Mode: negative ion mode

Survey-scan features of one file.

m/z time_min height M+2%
299.786 0.12 1.3e1 -
342.860 0.12 9.1e0 -
247.945 0.14 1.5e1 -
187.899 0.14 5.1e0 -
306.873 0.15 8.1e0 -
453.709 0.15 6.1e0 -
217.829 0.19 7.1e0 -
214.841 0.19 6.1e0 -
316.871 0.20 1.0e1 -
238.875 0.20 5.5e0 -
342.853 0.22 1.3e1 -
216.828 0.22 8.1e0 -
218.832 0.24 1.2e1 -
362.724 0.24 1.2e1 -
188.888 0.24 9.1e0 -
429.828 0.24 7.1e0 -
308.787 0.29 2.0e1 -
392.827 0.29 1.1e1 -
303.782 0.31 1.2e1 -
586.626 0.32 4.1e0 -
144.896 0.34 2.2e1 -
306.783 0.34 2.1e1 -
260.825 0.34 5.1e0 -
467.736 0.34 4.1e0 -
635.668 0.36 4.1e0 -
145.896 0.37 1.0e1 -
270.866 0.41 9.1e0 -
190.931 0.41 6.1e0 -
300.788 0.42 1.6e1 -
306.790 0.46 2.5e1 -
102.949 0.46 1.1e1 -
115.922 0.46 4.1e0 -
309.791 0.48 5.8e0 -
220.830 0.49 1.3e1 -
306.874 0.49 8.6e0 -
184.892 0.49 8.1e0 -
533.716 0.49 6.6e0 -
362.714 0.51 8.4e0 -
270.871 0.51 8.1e0 -
262.823 0.51 6.0e0 -
